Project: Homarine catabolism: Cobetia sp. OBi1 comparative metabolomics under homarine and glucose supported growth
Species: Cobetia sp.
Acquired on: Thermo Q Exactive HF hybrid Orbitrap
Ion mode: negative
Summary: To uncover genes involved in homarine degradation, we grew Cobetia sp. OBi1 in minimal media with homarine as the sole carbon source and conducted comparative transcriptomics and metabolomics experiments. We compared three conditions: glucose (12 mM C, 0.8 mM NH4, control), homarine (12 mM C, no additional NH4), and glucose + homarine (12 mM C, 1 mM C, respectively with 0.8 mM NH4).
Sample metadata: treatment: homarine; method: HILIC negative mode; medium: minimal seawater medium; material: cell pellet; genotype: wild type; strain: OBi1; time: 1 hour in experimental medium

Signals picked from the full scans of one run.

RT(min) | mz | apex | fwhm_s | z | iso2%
7.72 | 122.035 | 1.2e5 | 26 | - | -
7.72 | 67.029 | 8.0e4 | 33 | - | -
7.72 | 177.077 | 7.3e4 | 11 | - | -
7.72 | 108.019 | 7.0e4 | 19 | - | -
7.72 | 283.629 | 3.7e4 | 5 | - | -
7.73 | 220.894 | 1.4e5 | 39 | - | -
7.73 | 158.844 | 1.3e5 | 25 | - | -
7.73 | 179.844 | 5.7e4 | 34 | - | -
7.73 | 94.962 | 4.7e4 | 54 | - | -
7.75 | 162.840 | 1.1e5 | 29 | - | -
7.75 | 207.899 | 7.2e4 | 13 | - | -
7.75 | 80.902 | 5.9e4 | 43 | - | -
7.77 | 80.903 | 4.9e4 | 9 | - | -
7.78 | 205.900 | 1.0e5 | 23 | - | -
7.78 | 298.686 | 4.5e4 | 24 | - | -
7.78 | 434.835 | 3.6e4 | 15 | - | -
7.78 | 334.856 | 3.3e4 | 15 | - | -
7.78 | 483.857 | 3.2e4 | 14 | - | -
7.78 | 468.864 | 3.0e4 | 8 | - | -
7.80 | 160.842 | 2.3e5 | 28 | - | -
7.80 | 145.051 | 2.2e5 | 4 | - | -
7.80 | 299.685 | 2.0e5 | 53 | - | -
7.80 | 131.035 | 1.4e5 | 4 | - | -
7.80 | 171.067 | 1.3e5 | 6 | - | -
7.80 | 376.866 | 6.3e4 | 20 | - | -
7.80 | 470.862 | 3.8e4 | 11 | - | -
7.80 | 300.684 | 3.6e4 | 20 | - | -
7.82 | 227.070 | 5.2e4 | 36 | - | -
7.82 | 345.878 | 3.3e4 | 15 | - | -
7.84 | 222.764 | 2.3e5 | 55 | - | -
7.84 | 392.819 | 1.4e5 | 42 | - | -
7.84 | 203.903 | 5.9e4 | 28 | - | -
7.84 | 141.922 | 5.0e4 | 42 | - | -
7.84 | 290.007 | 4.8e4 | 62 | - | -
7.84 | 164.035 | 4.4e4 | 13 | - | -
7.84 | 235.930 | 2.8e4 | 15 | - | -
7.85 | 354.878 | 1.0e5 | 39 | - | -
7.87 | 61.036 | 5.5e4 | 26 | - | -
7.87 | 343.880 | 4.6e4 | 19 | - | -
7.87 | 144.920 | 3.2e4 | 32 | - | -
7.87 | 117.091 | 3.2e4 | 11 | - | -
7.87 | 178.847 | 3.1e4 | 8 | - | -
7.87 | 176.849 | 3.0e4 | 11 | - | -
7.89 | 233.932 | 5.8e4 | 30 | - | -
7.89 | 394.817 | 4.2e4 | 45 | - | -
7.89 | 496.853 | 3.4e4 | 12 | - | -
7.89 | 462.780 | 3.1e4 | 9 | - | -
7.91 | 218.896 | 2.6e5 | 42 | - | -
7.91 | 390.821 | 8.9e4 | 48 | - | -
7.91 | 374.869 | 5.9e4 | 25 | - | -
7.92 | 224.763 | 1.6e5 | 56 | - | -
7.92 | 360.871 | 1.1e5 | 35 | - | -
7.92 | 173.093 | 4.8e4 | 30 | - | -
7.92 | 258.782 | 4.1e4 | 32 | - | -
7.94 | 61.115 | 1.9e5 | 26 | - | -
7.94 | 101.034 | 3.1e4 | 11 | - | -
7.96 | 211.277 | 6.6e4 | 27 | - | -
7.96 | 258.080 | 4.5e4 | 11 | - | -
7.98 | 141.000 | 2.0e5 | 29 | - | -
7.98 | 82.960 | 9.0e4 | 18 | - | -
7.98 | 212.132 | 7.5e4 | 61 | - | -
7.98 | 212.017 | 6.0e4 | 38 | - | -
7.98 | 120.030 | 4.1e4 | 11 | - | -
7.98 | 143.034 | 4.0e4 | 44 | - | -
7.98 | 94.963 | 3.7e4 | 11 | - | -
7.99 | 210.059 | 2.7e5 | 19 | - | -
7.99 | 158.016 | 5.1e4 | 29 | - | -
7.99 | 116.024 | 4.1e4 | 11 | - | -
7.99 | 107.037 | 3.9e4 | 9 | - | -
8.01 | 180.826 | 2.4e5 | 54 | - | -
8.01 | 216.898 | 1.3e5 | 41 | - | -
8.01 | 93.019 | 8.6e4 | 5 | - | -
8.01 | 112.014 | 7.1e4 | 24 | - | -
8.01 | 460.782 | 4.2e4 | 19 | - | -
8.01 | 118.910 | 3.2e4 | 24 | - | -
8.03 | 184.822 | 2.5e5 | 52 | - | -
8.03 | 214.080 | 2.2e5 | 73 | - | -
8.03 | 146.024 | 6.9e4 | 20 | - | -
8.03 | 120.908 | 3.7e4 | 22 | - | -
8.03 | 172.007 | 2.9e4 | 7 | - | -
8.05 | 130.040 | 1.8e5 | 8 | - | -
8.05 | 107.043 | 1.8e5 | 14 | - | -
8.05 | 136.051 | 1.7e5 | 4 | - | -
8.05 | 163.062 | 1.6e5 | 7 | - | -
8.05 | 131.035 | 1.6e5 | 11 | - | -
8.05 | 150.066 | 1.4e5 | 6 | - | -
8.05 | 118.040 | 1.3e5 | 7 | - | -
8.05 | 95.024 | 1.3e5 | 26 | - | -
8.05 | 113.035 | 1.3e5 | 46 | - | -
8.05 | 171.067 | 1.3e5 | 12 | - | -
8.05 | 99.019 | 1.2e5 | 32 | - | -
8.05 | 133.051 | 1.2e5 | 10 | - | -
8.05 | 159.067 | 1.1e5 | 8 | - | -
8.05 | 96.008 | 1.0e5 | 24 | - | -
8.05 | 66.008 | 9.5e4 | 11 | - | -
8.05 | 138.066 | 9.4e4 | 11 | - | -
8.05 | 96.056 | 8.8e4 | 14 | - | -
8.05 | 65.997 | 8.0e4 | 14 | - | -
8.05 | 173.082 | 7.8e4 | 7 | - | -
8.05 | 146.071 | 7.6e4 | 14 | - | -
